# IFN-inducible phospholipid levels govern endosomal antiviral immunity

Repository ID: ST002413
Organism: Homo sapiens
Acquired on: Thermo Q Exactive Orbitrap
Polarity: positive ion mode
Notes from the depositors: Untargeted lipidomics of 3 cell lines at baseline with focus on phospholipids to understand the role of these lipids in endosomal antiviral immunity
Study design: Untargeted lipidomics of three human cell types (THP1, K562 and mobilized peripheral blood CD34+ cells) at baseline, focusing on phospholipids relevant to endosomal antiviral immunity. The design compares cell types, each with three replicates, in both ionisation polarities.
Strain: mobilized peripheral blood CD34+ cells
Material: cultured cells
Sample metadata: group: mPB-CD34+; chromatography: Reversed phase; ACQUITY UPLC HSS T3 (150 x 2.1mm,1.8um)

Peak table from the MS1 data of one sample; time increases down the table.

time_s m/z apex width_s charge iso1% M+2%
49 560.0791 2.4e5 6 1 19 5
49 405.0093 2.0e5 7 1 11 -
49 608.0889 1.9e5 4 1 20 7
53 664.1155 1.1e5 6 1 29 -
53 345.0865 4.7e7 5 1 22 3
53 613.1586 5.9e5 5 1 27 10
53 131.7294 3.9e5 5 - - -
53 428.0364 3.0e5 5 1 10 -
53 322.0768 2.3e5 10 1 15 -
53 225.2090 2.0e5 6 - - -
53 306.0752 1.6e5 5 - - -
53 237.9547 1.2e5 5 - - -
55 333.0860 1.1e6 5 1 11 4
55 361.0814 4.8e5 5 1 21 -
55 430.8614 2.1e5 5 - - -
55 335.9315 1.7e5 5 - - -
55 392.8815 1.5e5 5 - - -
55 438.8419 1.5e5 4 - - -
55 373.9109 1.5e5 5 - - -
55 416.8600 1.4e5 4 - - -
55 209.1018 1.3e5 4 - - -
55 414.8837 1.2e5 5 1 13 -
55 148.0603 7.5e6 6 1 6 1
55 130.0499 1.8e6 5 - - -
55 348.0698 1.0e6 5 1 10 2
55 134.0447 7.3e5 5 1 5 -
56 239.1057 2.0e7 3 1 8 4
56 713.0658 3.0e6 3 - - -
56 711.0688 2.5e6 3 - - -
56 715.0629 2.4e6 3 - - -
56 338.0498 2.4e6 3 - - -
56 340.0471 2.0e6 3 - - -
56 717.0599 1.4e6 3 - - -
56 336.0528 1.2e6 4 - - -
56 709.0719 1.2e6 3 - - -
56 159.0416 9.8e5 5 1 3 -
56 448.0502 8.4e5 3 - - -
56 342.0440 8.0e5 3 - - -
56 170.1539 5.7e5 13 - - -
56 285.0465 4.3e5 3 - - -
56 139.0501 3.3e5 5 - - -
56 196.9609 2.8e5 4 - - -
56 307.0832 1.9e5 3 2 22 -
56 140.0106 1.5e5 4 - - -
57 258.1098 7.6e6 3 1 8 -
57 184.0732 3.2e6 3 - - -
57 297.1592 3.7e5 3 - - -
58 262.9066 4.5e6 3 - - -
58 261.0877 7.9e5 4 - - -
58 164.9299 2.8e7 4 - - -
58 142.9480 8.9e6 3 - - -
59 220.9093 6.8e6 3 - - -
59 442.8738 5.0e6 3 - - -
59 222.9063 4.3e6 3 - - -
59 302.8288 2.2e6 3 - - -
59 304.8259 1.5e6 3 - - -
59 280.0918 1.5e6 3 - - -
59 246.8674 1.2e6 3 - - -
59 283.0694 1.0e6 4 - - -
60 244.9537 4.7e7 4 1 4 32
60 466.9183 9.7e6 3 - - -
60 326.9566 6.6e6 4 1 9 32
60 384.9152 6.5e6 3 1 8 64
60 548.9213 6.5e6 3 - - -
60 468.9154 6.2e6 3 - - -
60 630.9241 5.2e6 3 - - -
60 444.8707 4.4e6 3 - - -
60 550.9186 4.1e6 3 - - -
60 524.8770 3.3e6 3 - - -
60 526.8740 3.1e6 3 - - -
60 632.9222 3.1e6 3 1 11 -
60 302.9123 3.1e6 3 - - -
60 326.8732 3.0e6 3 - - -
60 714.9247 2.5e6 3 1 18 -
60 186.9118 2.2e6 11 - - -
60 162.9507 1.8e6 3 - - -
60 304.9092 1.8e6 3 - - -
60 468.8975 1.5e6 4 - - -
60 230.9381 1.4e6 3 - - -
60 328.8703 9.3e5 3 - - -
60 550.8998 8.7e5 3 - - -
60 304.8915 7.1e5 4 - - -
60 204.9222 4.4e5 11 - - -
61 490.9626 2.7e7 3 1 11 31
61 408.9595 2.3e7 4 1 9 34
61 572.9656 2.0e7 3 1 14 30
61 654.9683 1.6e7 4 1 19 29
61 187.9984 4.1e6 8 1 17 -
61 712.9267 3.8e6 3 - - -
61 794.9297 3.7e6 3 1 24 54
61 260.9276 3.0e6 4 - - -
61 876.9322 2.3e6 3 - - -
61 476.9472 2.2e6 3 - - -
61 722.9559 2.0e6 4 - - -
61 640.9528 1.9e6 4 - - -
61 558.9499 1.9e6 4 - - -
61 878.9305 1.9e6 3 - - -
61 172.9795 1.7e6 9 - - -
61 958.9353 1.6e6 3 - - -
61 394.9439 1.5e6 3 - - -
61 960.9341 1.2e6 3 - - -
61 1040.9375 1.1e6 3 - - -
61 695.9667 1.1e6 3 - - -
61 642.9481 1.1e6 3 - - -
61 724.9514 1.1e6 3 - - -
61 508.9336 1.0e6 5 - - -
61 806.9546 9.9e5 3 - - -
61 262.9250 9.7e5 4 - - -
61 543.9444 8.0e5 4 - - -
61 426.9307 7.3e5 5 - - -
61 187.0038 6.6e5 8 - - -
61 560.9467 6.5e5 5 - - -
61 478.9439 6.3e5 3 - - -
61 1042.9366 5.6e5 3 - - -
61 502.9430 4.8e5 4 - - -
61 342.9306 4.2e5 6 - - -
61 810.9035 3.9e5 3 - - -
61 240.9670 2.6e5 8 - - -
61 268.9979 2.8e8 8 1 7 1
61 736.9711 1.3e7 4 1 20 32
61 254.9823 1.3e7 8 1 5 -
61 818.9738 1.0e7 4 1 22 33
61 418.9882 9.0e6 8 - - -
61 900.9767 6.4e6 4 1 27 35
61 982.9798 3.6e6 4 1 34 32
61 506.9367 2.2e6 5 - - -
61 1064.9834 2.1e6 4 - - -
61 588.9397 1.8e6 5 - - -
61 424.9333 1.8e6 5 - - -
61 804.9584 1.5e6 4 - - -
61 789.9943 1.5e6 3 - - -
61 752.9451 1.4e6 4 - - -
61 1146.9869 1.4e6 4 - - -
61 670.9424 1.3e6 5 - - -
61 886.9610 1.2e6 4 - - -
61 834.9481 1.1e6 4 - - -
61 584.9470 9.6e5 4 - - -
61 231.6094 9.6e5 8 - - -
61 968.9635 8.0e5 4 1 32 -
61 888.9574 7.6e5 3 - - -
61 625.9483 7.2e5 5 - - -
61 590.9384 6.6e5 3 - - -
61 797.9816 6.2e5 3 - - -
61 790.4962 5.9e5 3 - - -
61 905.9903 5.8e5 5 - - -
61 667.9902 5.7e5 3 - - -
61 666.9487 5.5e5 3 - - -
61 823.9877 5.5e5 3 - - -
61 672.9426 5.4e5 3 - - -
61 864.9887 5.4e5 3 - - -
61 920.9854 5.4e5 3 - - -
61 754.9448 5.3e5 3 - - -
61 872.4992 5.2e5 3 - - -
61 659.9828 4.8e5 3 - - -
61 789.9531 4.7e5 5 - - -
61 700.9831 4.2e5 3 - - -
61 633.9767 4.0e5 3 - - -
61 679.9320 3.3e5 5 - - -
61 232.1155 2.8e5 6 - - -
61 592.9338 2.7e5 5 - - -
62 433.0039 1.3e8 6 1 12 3
62 515.0070 1.1e8 6 1 14 3
62 597.0097 6.9e7 6 1 15 4
62 679.0125 5.0e7 6 1 18 5
62 761.0153 3.4e7 6 1 20 6
62 925.0212 1.5e7 6 1 25 7
62 1007.0243 1.0e7 6 1 26 8
62 802.0169 2.2e6 5 - - -
62 720.0140 1.9e6 5 - - -
62 637.9698 1.4e6 5 - - -
62 871.9975 1.2e6 3 - - -
62 638.0104 1.0e6 3 - - -
62 966.0229 1.0e6 5 2 64 -
62 843.5199 9.2e5 3 - - -
62 795.0069 8.8e5 5 - - -
62 728.0006 8.3e5 5 2 48 -
62 916.9505 8.2e5 3 - - -
62 761.5166 8.2e5 5 - - -
62 954.0002 8.1e5 3 - - -
62 720.5153 7.6e5 5 - - -
62 884.5204 7.3e5 5 - - -
62 879.9845 7.0e5 3 - - -
62 877.0092 6.8e5 5 - - -
62 933.0080 6.7e5 5 - - -
62 756.9802 6.0e5 3 - - -
62 715.9794 5.4e5 5 - - -
62 708.4938 5.3e5 3 2 135 -
62 1130.0319 5.2e5 3 - - -
62 597.4693 4.9e5 5 - - -
62 515.4669 4.8e5 5 - - -
62 814.9869 4.5e5 6 - - -
62 186.9874 3.9e5 8 - - -
62 1036.0060 3.8e5 3 - - -
62 638.5126 3.1e5 5 - - -
63 351.0009 6.7e7 8 1 8 2
63 843.0181 2.7e7 6 1 21 6
63 530.9809 1.5e7 5 1 14 7
63 500.9913 9.8e6 8 1 13 4
63 612.9837 8.2e6 5 1 17 9
63 582.9943 7.3e6 7 1 16 -
